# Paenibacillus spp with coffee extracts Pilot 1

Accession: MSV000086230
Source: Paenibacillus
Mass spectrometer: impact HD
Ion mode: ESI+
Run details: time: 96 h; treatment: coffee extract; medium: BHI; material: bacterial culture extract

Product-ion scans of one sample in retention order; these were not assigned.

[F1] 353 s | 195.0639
strong (>30%): 138.0353
medium (5-30%): 110.0357 123.0092 195.0639
weak (<5%): 83.0190 98.0218 109.0029 124.0785 139.0385 154.0448

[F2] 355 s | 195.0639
strong (>30%): 138.0349
medium (5-30%): 83.0191 110.0355 123.0096 139.0390 195.0639
weak (<5%): 81.0033 109.0056 124.0777 154.0444

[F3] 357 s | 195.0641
strong (>30%): 138.0353
medium (5-30%): 110.0357 123.0097 195.0646
weak (<5%): 70.0210 83.0188 98.0216 109.0038 111.0364 139.0384

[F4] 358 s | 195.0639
strong (>30%): 138.0354
medium (5-30%): 83.0202 110.0357 123.0092 195.0633
weak (<5%): 69.0004 98.0229 109.0032 111.0206 139.0385 154.0454

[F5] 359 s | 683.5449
strong (>30%): 228.9632 353.2556
medium (5-30%): 128.9221 186.9740 188.9466 268.9836 354.2601 363.1628 519.2564 520.2587 680.4182
weak (<5%): 64.9319 104.9576 176.0430 184.8674 270.9503

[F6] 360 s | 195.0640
strong (>30%): 138.0349
medium (5-30%): 83.0203 110.0351 123.0089 139.0370 154.0446 195.0629
weak (<5%): 69.0012 98.0237 109.0012

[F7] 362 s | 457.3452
strong (>30%): 457.3449
medium (5-30%): 104.9556 128.9218 222.9476
weak (<5%): 228.9612 455.3415

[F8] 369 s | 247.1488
strong (>30%): 124.0539
medium (5-30%): 120.0474 125.0577 148.0566 154.0435 165.0870
weak (<5%): 107.0243 166.9798 184.8629 189.0887

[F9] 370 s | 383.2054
strong (>30%): 301.1966
medium (5-30%): 104.9553 302.1987 324.3163
weak (<5%): 123.0866 184.8625 320.2462

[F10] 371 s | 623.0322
strong (>30%): 477.9848 540.0035 558.0143 623.0319
medium (5-30%): 287.9316 289.9288 290.9117 329.9453 331.9428 351.9492 393.9626 413.9679 415.9648 455.9816 457.9777 475.9893 541.0052 559.0167
weak (<5%): 245.9166 269.9216 292.9086 311.9343 333.9376 349.9559 353.9466 373.9551 395.9588 416.9546

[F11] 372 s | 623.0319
strong (>30%): 393.9616 477.9835 540.0026 558.0146 623.0313
medium (5-30%): 287.9332 289.9294 291.9254 329.9440 331.9427 351.9502 373.9539 395.9570 413.9697 415.9626 455.9819 457.9764 475.9882 541.0049
weak (<5%): 125.9585 247.9129 248.9622 267.9227 269.9207 309.9380 333.9391 352.9354 353.9494

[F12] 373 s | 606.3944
strong (>30%): 606.3948
medium (5-30%): 104.9578 228.9638 301.1958 562.3656 562.8655 603.4335
weak (<5%): 128.9240 521.2556 540.3583 563.3799 563.8793 604.4417

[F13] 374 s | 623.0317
strong (>30%): 477.9854 540.0035 558.0137 623.0317
medium (5-30%): 269.9194 289.9271 290.9146 331.9423 333.9363 351.9485 353.9453 373.9529 393.9622 395.9576 413.9692 415.9637 455.9819 457.9763 475.9878 541.0070
weak (<5%): 247.9124 287.9328 291.9258 309.9367 329.9456 349.9561 352.9324 478.9789

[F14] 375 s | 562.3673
strong (>30%): 562.3665
medium (5-30%): 559.5182 560.5192
weak (<5%): 104.9566 133.0513 172.9528 177.0872 186.9715 188.0780 228.9627 301.1937 327.2109 375.1876 518.3433 518.8408 519.2583 559.1387 559.4090 560.1226 560.4175

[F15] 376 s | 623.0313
strong (>30%): 477.9853 540.0035 623.0310
medium (5-30%): 125.9587 228.9617 269.9210 289.9283 290.9138 311.9349 329.9454 331.9420 351.9503 353.9457 393.9627 413.9684 415.9652 455.9829 457.9784 475.9897 541.0049 558.0153
weak (<5%): 245.9185 248.9615 287.9319 291.9220 349.9522 352.9358 373.9538

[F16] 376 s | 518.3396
strong (>30%): 518.3399
medium (5-30%): 186.9708 268.9828 515.3927
weak (<5%): 104.9564 128.9188 162.8777 166.0619 214.9450 228.9635 269.9847 381.2880 474.8102 516.3378 516.3885

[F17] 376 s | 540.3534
strong (>30%): 540.3532
medium (5-30%): 214.9463 228.9628 497.2737
weak (<5%): 64.9319 104.9549 133.0534 176.0396 184.8659 186.9676 188.0806 254.9611 256.2437 266.8745 268.9796 282.2635 496.3269 496.8181 497.8252 498.2850 537.3869

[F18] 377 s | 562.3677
strong (>30%): 562.3671
medium (5-30%): 559.1265 559.5135 560.5194
weak (<5%): 133.0565 144.0445 184.8644 186.9720 228.9625 282.2595 331.0043 496.8365 518.3350 518.8407 519.3450 559.4095 560.1243

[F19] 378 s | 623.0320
strong (>30%): 477.9849 540.0032 623.0322
medium (5-30%): 228.9626 269.9196 289.9260 331.9423 351.9521 393.9614 395.9564 413.9709 415.9658 455.9825 475.9901 541.0051 558.0150
weak (<5%): 290.9122 309.9394 333.9358 352.9310 353.9449 391.9707 416.9553 457.9727 478.9885

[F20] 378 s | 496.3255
strong (>30%): 496.3257
medium (5-30%): 104.9551 186.9701 268.9878
weak (<5%): 123.0080 166.9819 172.9505 381.2886 441.2114

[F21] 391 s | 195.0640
strong (>30%): 138.0355 195.0634
medium (5-30%): 98.0210 110.0363 123.0099 139.0369
weak (<5%): 69.0011 70.0212 83.0205 109.0037 136.0230 137.0407 154.0458

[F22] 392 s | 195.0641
strong (>30%): 110.0354 138.0349 195.0628
medium (5-30%): 83.0197 123.0095 139.0389
weak (<5%): 70.0206 98.0217 109.0027 111.0194 141.1062 154.0526

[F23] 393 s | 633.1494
strong (>30%): 329.2303 633.1500
medium (5-30%): 184.8627 186.9693 299.0435 301.0512 330.2345 346.7782 355.0583 357.0571
weak (<5%): 225.0255 268.9736 284.9971 300.0584 347.2446 347.7814 356.0590 358.0591 360.0178 373.1003

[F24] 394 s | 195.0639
strong (>30%): 138.0352
medium (5-30%): 83.0190 109.0039 110.0357 123.0088 139.0394 154.0440 195.0632
weak (<5%): 68.9965 98.0216 111.0407 124.0798 137.0396

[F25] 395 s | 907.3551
strong (>30%): 907.3547
weak (<5%): 515.1887

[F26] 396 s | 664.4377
strong (>30%): 664.4374
medium (5-30%): 620.4070
weak (<5%): 144.0457 184.8650 221.1131 495.2631 519.2586 551.3271 552.3275 576.3843 598.4001 598.8918 607.3932 620.9185 621.4124 661.4810 662.4535

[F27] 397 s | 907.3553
strong (>30%): 907.3545
weak (<5%): 515.1906

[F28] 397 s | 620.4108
strong (>30%): 620.4105
medium (5-30%): 540.0039
weak (<5%): 133.0535 144.0454 184.8629 228.9658 331.9383 333.9379 351.9526 353.9503 393.9628 413.9706 414.9543 415.9674 455.9813 475.9874 477.9832 478.9829 541.0093 558.0131 576.3752 576.8794 577.3897 617.4486 617.5165 617.5817 618.5196

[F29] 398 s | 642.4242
strong (>30%): 642.4231
medium (5-30%): 598.3961 598.8984
weak (<5%): 144.0485 184.8638 186.9722 242.8299 329.2314 554.3641 554.8780 576.3847 576.8837 599.3997

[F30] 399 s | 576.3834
strong (>30%): 576.3824
weak (<5%): 104.9566 144.0473 184.8655 186.9710 329.2290 413.2584 532.3500

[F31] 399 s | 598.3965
strong (>30%): 598.3969
medium (5-30%): 519.2582
weak (<5%): 89.0191 184.8619 186.9701 214.9455 228.9654 268.9828 284.8066 520.2602 554.3652 554.8721 555.3770

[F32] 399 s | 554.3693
strong (>30%): 554.3690
weak (<5%): 184.8638 186.9701 228.9628 329.2300 510.3410 551.6337

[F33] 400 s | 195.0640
strong (>30%): 138.0348
medium (5-30%): 83.0194 110.0356 123.0090 195.0632
weak (<5%): 98.0225 109.0040 139.0372 154.0459

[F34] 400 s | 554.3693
strong (>30%): 554.3691
weak (<5%): 104.9568 177.0853 184.8645 228.9638 266.8754 510.3410 551.6316

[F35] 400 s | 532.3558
strong (>30%): 532.3553
weak (<5%): 104.9542 184.8623 228.9654

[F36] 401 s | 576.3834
strong (>30%): 576.3826
medium (5-30%): 532.3595
weak (<5%): 104.9552 133.0543 144.0471 184.8638 186.9737 195.0685 226.8584 244.9344 266.8732 268.9798 329.2290 413.2583 414.2622 495.2973 519.2500 532.8603 533.3550

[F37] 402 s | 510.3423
strong (>30%): 510.3409
weak (<5%): 80.9063 104.9546 144.0486 162.8797 176.0418 184.8641 185.8639 186.9712 256.2486 266.8742 268.9855 283.2488 346.7841 508.5706

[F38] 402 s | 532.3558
strong (>30%): 532.3562
weak (<5%): 104.9563 133.0552 177.0888 184.8636 186.9731 228.9621 266.8732 282.2616 346.7808 363.1619 419.2214 488.3236 488.8315 495.2954 529.4139

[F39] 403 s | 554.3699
strong (>30%): 554.3696
weak (<5%): 104.9573 133.0536 162.8842 164.8912 177.0849 184.8642 186.9688 228.9610 266.8746 284.8836 329.2290 346.7803 413.2573 415.2663 510.3429 510.8429 511.3454 551.3679 551.6357 552.6418

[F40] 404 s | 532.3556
strong (>30%): 532.3552
weak (<5%): 89.0208 104.9574 184.8636 186.9680 214.9435 228.9626 242.8302 266.8764 268.9800 346.7701 363.1597 495.2954 529.4028 530.4647

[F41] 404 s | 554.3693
strong (>30%): 554.3688
weak (<5%): 176.0401 184.8620 186.9722 228.9615 266.8763 300.9842 323.1399 413.2524 414.2614 510.3419 510.8349 511.3448 551.3560 551.6309 552.6487

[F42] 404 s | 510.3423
strong (>30%): 510.3408
weak (<5%): 104.9549 184.8635 186.8617 186.9690 214.9487 256.2450 266.8731 268.9848 346.7745 427.3059 507.3253 508.3324

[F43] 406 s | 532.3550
strong (>30%): 532.3557
medium (5-30%): 104.9556 184.8634 186.9709 495.3009
weak (<5%): 214.9454 228.9636 262.8472 266.8732 268.9843 286.9713 346.7761 488.3304 529.4083

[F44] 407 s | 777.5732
strong (>30%): 777.5731
weak (<5%): 184.8642 228.9636

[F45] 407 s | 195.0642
strong (>30%): 138.0347
medium (5-30%): 70.0214 83.0202 110.0359 123.0095 195.0632
weak (<5%): 109.0039 111.0199 139.0378

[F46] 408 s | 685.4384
strong (>30%): 685.4384
medium (5-30%): 519.2601
weak (<5%): 184.8632 186.9723 226.8584 228.9641 266.8799 346.7829 421.1275 520.2546 601.4728 681.6317

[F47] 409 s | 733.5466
strong (>30%): 733.5457
weak (<5%): 175.0065 184.8654 186.9727 188.9447 228.9629 242.8255 308.8679 346.7744 469.0971 519.2577 520.2574 731.5416

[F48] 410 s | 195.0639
strong (>30%): 138.0354
medium (5-30%): 83.0203 110.0351 123.0105 139.0365 195.0638
weak (<5%): 69.0016 81.0039 154.0456

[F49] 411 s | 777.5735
strong (>30%): 777.5739
weak (<5%): 184.8634 186.9750 228.9637 266.8766 344.7859 467.0874 520.2676

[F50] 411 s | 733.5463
strong (>30%): 733.5463
weak (<5%): 64.9339 104.9568 184.8645 186.9733 228.9642 266.8802 285.0157 346.7743 467.0956 519.2562 520.2695 543.1198

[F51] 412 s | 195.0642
strong (>30%): 138.0351
medium (5-30%): 83.0187 110.0361 123.0101 139.0405 195.0648
weak (<5%): 69.0001 109.0048 111.0205 111.0408
